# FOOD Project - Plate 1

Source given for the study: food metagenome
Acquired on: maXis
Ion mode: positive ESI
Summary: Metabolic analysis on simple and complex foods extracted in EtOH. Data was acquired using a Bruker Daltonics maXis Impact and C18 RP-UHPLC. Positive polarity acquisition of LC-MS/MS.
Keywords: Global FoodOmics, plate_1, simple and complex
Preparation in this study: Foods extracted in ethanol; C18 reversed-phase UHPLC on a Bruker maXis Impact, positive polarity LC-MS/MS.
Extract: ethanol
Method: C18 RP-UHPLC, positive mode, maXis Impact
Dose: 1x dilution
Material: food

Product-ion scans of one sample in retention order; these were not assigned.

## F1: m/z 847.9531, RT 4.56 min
489.232,999
624.364,936
227.100,921
583.317,851
296.194,471
340.183,461
525.297,435
606.354,375
625.367,324
395.260,303
584.321,300
263.139,282
490.235,278
197.126,253

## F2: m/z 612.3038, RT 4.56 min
230.112,999
119.081,863
169.132,597
197.127,534
70.066,335
195.075,331
296.196,287
202.118,276
140.071,212
74.062,192
607.308,185
199.105,185
213.085,185
212.101,175

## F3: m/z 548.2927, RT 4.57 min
136.075,999
165.053,925
86.097,924
182.080,912
339.199,688
410.234,606
541.274,549
120.081,490
470.238,360
183.147,325
342.182,319
347.168,275
211.142,226
201.104,219

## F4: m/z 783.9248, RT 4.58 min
227.100,999
489.232,686
496.307,625
583.317,593
397.240,529
340.183,413
199.106,384
298.173,313
263.140,272
455.260,237
584.320,220
86.097,192
490.235,178
497.310,174

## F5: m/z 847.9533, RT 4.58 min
227.100,999
489.232,900
583.318,830
624.365,766
340.183,474
296.193,461
525.297,367
395.261,336
197.127,322
606.353,320
199.106,295
625.366,278
584.320,273
490.235,266

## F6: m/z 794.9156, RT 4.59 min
397.240,999
298.173,864
496.307,814
227.100,799
489.232,644
199.106,591
583.316,476
340.183,375
794.916,313
296.194,278
197.126,271
263.139,261
497.311,250
398.243,231

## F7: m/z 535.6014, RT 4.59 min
169.132,999
171.147,619
70.066,521
171.112,459
197.126,459
424.182,281
199.143,280
509.252,269
502.254,252
523.251,246
199.106,240
445.742,225
296.194,224
72.082,223

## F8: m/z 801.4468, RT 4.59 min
437.198,999
169.132,823
342.235,677
338.131,613
409.203,588
183.148,325
211.142,305
550.281,290
197.127,241
438.201,234
70.067,154
343.239,152
410.206,140
681.412,133

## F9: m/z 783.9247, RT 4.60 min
227.100,999
489.232,653
496.307,605
583.317,585
397.240,508
199.106,425
340.183,392
298.173,329
263.139,280
455.260,233
86.097,224
584.320,210
497.310,171
490.235,170

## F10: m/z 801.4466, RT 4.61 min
437.198,999
169.132,851
338.131,695
342.235,660
409.204,629
183.147,380
211.142,326
550.281,292
438.201,235
197.126,234
70.067,157
681.411,153
410.206,151
607.302,146

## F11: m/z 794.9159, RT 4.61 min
397.240,999
227.100,861
298.173,838
496.309,794
199.105,630
489.233,582
583.318,555
197.126,367
340.183,365
296.193,363
86.097,340
169.132,337
794.917,330
263.138,254

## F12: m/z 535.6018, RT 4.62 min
169.133,999
197.126,478
70.066,462
171.147,424
171.112,265
136.075,252
509.254,182
502.253,179
86.098,179
199.143,170
199.105,166
445.738,158
410.188,154
181.097,138

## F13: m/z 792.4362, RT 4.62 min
227.100,999
397.240,964
298.172,909
86.097,672
496.308,657
583.316,653
197.126,635
199.107,622
226.152,603
296.193,579
129.102,548
284.167,506
340.179,494
70.067,493

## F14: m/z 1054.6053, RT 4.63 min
1054.610,999
647.333,525
341.178,508
244.127,456
292.125,299
227.173,296
441.302,275
421.167,269
136.075,238
648.335,192
518.291,192
258.105,151
199.179,151
534.250,148

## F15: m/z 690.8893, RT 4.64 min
136.075,999
249.157,612
277.152,290
334.172,250
86.097,131
250.161,126
137.079,119
642.420,101
469.240,79
401.282,76
288.199,75
583.318,69
335.175,63
227.100,61

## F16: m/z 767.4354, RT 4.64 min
227.100,999
491.245,551
326.167,478
199.106,323
265.152,231
728.474,195
492.247,166
448.786,146
166.085,128
228.103,127
298.172,125
635.365,121
635.867,114
70.067,111

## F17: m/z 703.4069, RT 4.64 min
86.097,999
231.168,991
136.075,950
227.174,779
199.179,672
292.126,635
70.067,435
183.147,380
647.331,375
421.165,368
197.127,309
258.106,292
181.096,283
211.142,282

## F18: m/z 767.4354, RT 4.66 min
227.100,999
491.244,552
326.168,502
199.105,372
265.152,308
448.786,178
728.473,161
70.067,150
166.085,145
217.131,140
492.249,139
298.173,122
228.103,117
735.363,110

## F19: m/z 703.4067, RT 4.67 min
86.097,999
231.168,938
136.075,917
227.174,689
292.127,597
199.179,573
183.148,492
70.067,489
421.168,388
169.131,339
129.102,334
197.127,315
201.122,272
173.127,267

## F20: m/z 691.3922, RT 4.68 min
136.075,999
583.313,463
227.101,441
344.176,400
70.066,344
199.106,335
455.261,318
120.081,305
217.132,294
86.097,291
342.179,286
245.124,278
249.158,262
229.152,260

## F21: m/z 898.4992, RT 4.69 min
231.168,999
136.075,790
854.975,774
798.432,760
169.132,722
855.476,722
86.097,626
668.359,609
798.933,602
183.147,577
197.127,565
211.142,523
741.891,509
742.393,485

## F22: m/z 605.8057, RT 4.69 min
339.199,999
182.080,961
136.075,752
86.097,751
219.078,750
171.075,727
165.053,608
410.235,568
183.147,557
295.163,389
120.080,371
557.302,345
211.141,297
347.169,240

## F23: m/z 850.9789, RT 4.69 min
437.198,999
169.132,674
231.168,637
409.203,551
338.131,532
441.303,410
550.281,385
211.142,287
183.147,283
438.202,249
86.097,234
197.127,223
324.225,193
70.067,171

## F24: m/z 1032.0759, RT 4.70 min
244.126,999
341.179,694
473.270,635
120.080,596
136.075,499
681.412,498
169.132,495
183.148,490
197.127,481
344.178,422
323.169,401
245.127,400
395.225,398
233.093,380

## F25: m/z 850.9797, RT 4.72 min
437.198,999
169.132,774
231.168,703
409.203,594
338.131,550
441.302,478
550.280,381
211.142,370
183.147,326
86.097,278
438.199,260
197.126,252
185.163,249
324.225,205

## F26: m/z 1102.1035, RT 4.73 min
475.217,999
1057.525,404
583.317,376
326.167,354
227.100,331
476.220,234
1058.527,216
584.319,123
751.425,113
1046.612,107
603.273,98
455.259,97
1059.530,89
342.177,81

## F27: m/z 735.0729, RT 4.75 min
583.318,999
227.101,598
150.057,434
249.124,383
455.261,375
342.177,371
584.320,366
199.106,351
475.216,266
472.286,248
245.125,243
72.083,224
70.067,215
120.080,213

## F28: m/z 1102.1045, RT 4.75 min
475.217,999
1057.527,383
583.317,354
326.168,332
227.100,324
1058.529,230
476.220,222
584.320,117
751.426,107
455.261,101
1059.529,93
603.274,93
1046.614,87
342.178,78

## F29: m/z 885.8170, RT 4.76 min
227.100,999
491.244,623
326.167,622
583.317,516
475.217,440
566.322,434
199.106,328
120.080,285
70.066,242
298.174,209
455.258,208
342.178,206
197.127,198
169.132,196

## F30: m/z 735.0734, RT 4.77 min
583.317,999
227.101,672
150.058,492
455.261,425
249.124,411
584.320,382
342.179,325
199.106,309
475.215,307
211.142,306
120.080,276
326.168,267
70.067,242
183.146,221

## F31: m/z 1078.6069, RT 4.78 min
1078.611,999
261.157,711
374.239,531
794.400,443
342.235,418
1052.612,323
233.162,262
120.080,235
665.356,210
421.167,188
537.299,187
292.126,177
795.404,171
1053.615,167

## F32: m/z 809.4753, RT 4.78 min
473.271,999
474.274,348
376.219,142
342.178,78
751.427,78
217.131,76
120.080,72
245.127,72
211.142,58
638.344,55
475.277,54
183.147,53
279.168,50
70.067,45

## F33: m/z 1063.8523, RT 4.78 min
120.080,999
169.132,884
341.178,812
489.234,785
197.125,781
136.075,749
231.168,685
583.317,632
86.097,623
211.142,599
310.209,567
730.947,550
323.167,539
183.148,518

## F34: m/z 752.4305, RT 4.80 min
261.157,999
231.168,679
233.163,671
86.097,534
374.240,462
120.080,301
292.126,242
136.075,217
262.160,194
183.147,187
258.107,171
405.210,166
211.142,158
421.167,157

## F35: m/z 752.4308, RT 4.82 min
261.157,999
231.168,725
233.163,630
86.097,468
374.240,421
120.080,291
292.126,245
136.075,221
183.148,189
262.160,166
70.067,163
258.105,153
421.167,151
211.142,142

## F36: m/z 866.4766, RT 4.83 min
143.117,999
231.168,986
604.310,725
519.259,683
483.741,669
86.097,600
136.075,561
169.133,538
604.812,520
171.111,491
292.126,472
183.148,442
120.080,437
677.845,383

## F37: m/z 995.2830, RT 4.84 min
183.148,999
120.080,941
859.445,858
136.075,804
583.317,752
70.066,745
859.783,731
211.142,714
231.167,681
169.132,661
859.111,628
475.217,576
323.169,570
298.171,547

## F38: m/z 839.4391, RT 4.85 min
409.204,999
508.271,978
583.317,594
381.209,474
607.339,322
310.136,312
227.100,301
169.132,290
489.232,280
509.272,276
480.275,257
410.207,249
455.260,212
584.320,210

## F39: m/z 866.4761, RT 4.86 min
231.168,999
143.116,725
136.074,626
263.136,602
604.309,593
120.080,571
86.097,551
483.740,531
169.132,514
519.261,488
211.142,449
171.111,439
197.125,418
677.846,393

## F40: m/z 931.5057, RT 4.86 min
231.168,999
86.097,813
143.117,788
136.075,729
233.126,632
245.113,618
649.316,584
183.148,564
169.132,549
197.127,519
120.080,492
211.142,483
70.067,448
171.112,448

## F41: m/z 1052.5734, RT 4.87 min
491.244,999
735.363,609
227.100,508
326.167,477
806.398,357
120.080,308
492.248,256
736.366,254
183.148,219
471.217,208
70.066,192
807.400,180
136.075,177
298.172,176

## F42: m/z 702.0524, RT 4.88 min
227.100,999
199.106,497
120.080,438
185.163,418
217.130,341
86.097,299
166.085,292
265.152,286
70.067,275
245.128,261
326.168,255
72.081,239
213.159,227
471.221,218

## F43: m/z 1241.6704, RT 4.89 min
245.111,999
583.317,612
827.418,372
441.302,366
475.216,347
1151.678,303
638.341,302
584.321,299
864.445,261
455.261,243
1241.681,227
730.944,226
1131.566,224
1032.592,209

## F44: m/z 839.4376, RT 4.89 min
120.081,999
187.143,735
183.147,712
70.067,695
86.097,659
136.074,635
169.131,605
211.143,524
409.201,476
323.169,469
215.138,441
508.271,431
226.117,397
583.317,394

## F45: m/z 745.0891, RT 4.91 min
583.317,999
227.102,857
86.097,768
342.177,460
199.106,457
199.178,434
541.293,399
489.231,366
455.260,358
150.055,356
340.182,338
120.080,330
70.068,290
312.189,281

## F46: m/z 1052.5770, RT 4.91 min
187.142,999
120.081,831
136.075,437
215.137,430
183.148,426
231.168,422
169.132,373
197.127,340
323.168,327
86.097,326
211.142,326
70.067,319
296.158,295
395.226,294

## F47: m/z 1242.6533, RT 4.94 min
475.217,999
583.317,548
1057.525,366
227.100,327
326.169,292
638.342,268
476.223,243
1032.597,233
1058.530,222
584.322,182
340.158,175
818.924,159
1033.601,148
818.421,142

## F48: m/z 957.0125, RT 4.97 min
583.319,999
475.217,895
227.100,736
340.158,680
120.080,586
326.166,585
638.343,504
455.260,440
249.124,431
245.125,429
226.117,426
183.149,385
86.097,379
70.067,372

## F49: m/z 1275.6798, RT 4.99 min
475.217,999
583.317,651
1057.528,376
326.168,330
227.100,302
638.343,266
476.220,244
584.321,219
1032.597,215
1058.533,209
455.262,153
1033.598,111
340.156,110
867.952,107

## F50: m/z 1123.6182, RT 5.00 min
489.234,999
233.093,894
583.319,778
183.147,770
217.131,614
231.168,577
120.080,568
211.142,544
169.132,521
323.168,508
245.125,490
298.174,488
136.075,484
261.086,480

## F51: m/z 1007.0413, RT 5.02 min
475.217,999
583.319,879
227.101,611
300.189,532
340.159,517
326.168,498
638.347,343
584.320,337
201.122,326
453.241,320
455.260,295
249.125,288
476.221,280
226.117,262

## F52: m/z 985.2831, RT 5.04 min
475.217,999
583.318,909
227.101,739
340.159,561
326.168,541
453.240,406
584.321,345
638.346,329
455.257,276
249.124,273
226.117,264
136.074,259
199.106,239
342.179,239

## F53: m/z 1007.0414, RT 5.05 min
227.100,999
583.318,976
475.215,950
300.188,574
340.158,554
326.168,531
453.241,426
201.122,376
638.344,354
296.194,333
584.318,328
342.178,322
455.260,303
226.116,300

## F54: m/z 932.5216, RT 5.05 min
136.075,999
231.168,826
169.132,764
183.148,582
86.097,530
197.127,526
914.507,523
211.142,499
292.127,462
310.210,420
70.067,415
441.303,397
258.106,378
421.168,361

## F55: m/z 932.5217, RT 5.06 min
136.075,999
169.132,710
231.168,695
183.148,616
197.127,533
86.097,526
70.067,523
211.142,473
120.080,466
292.126,424
914.511,415
441.305,404
667.840,362
101.071,337

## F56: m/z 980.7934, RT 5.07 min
583.319,999
457.262,844
227.101,843
326.168,579
340.158,562
638.341,490
136.075,482
584.321,443
453.242,434
120.080,409
231.167,356
933.534,354
199.108,348
455.259,342

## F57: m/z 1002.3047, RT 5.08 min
464.276,999
583.320,793
227.101,720
457.259,471
326.168,446
340.159,429
453.246,361
226.115,349
120.080,334
465.282,334
136.075,306
638.347,269
245.125,261
231.169,255

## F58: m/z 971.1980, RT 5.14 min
231.168,999
339.200,832
211.142,599
183.148,585
441.301,546
169.132,489
344.124,458
969.079,445
86.097,438
197.126,436
656.300,397
219.078,393
136.075,392
258.108,383

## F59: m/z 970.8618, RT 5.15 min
231.168,999
339.200,790
86.097,761
968.579,740
136.075,712
211.142,686
441.303,610
969.078,585
169.133,576
197.128,487
183.148,479
292.127,473
730.945,416
219.077,394

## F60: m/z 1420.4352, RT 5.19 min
489.233,999
583.320,788
1071.539,461
227.100,370
584.321,325
340.184,258
490.235,258
1072.543,255
662.341,240
499.281,167
541.294,150
935.550,130
455.257,126
730.950,116
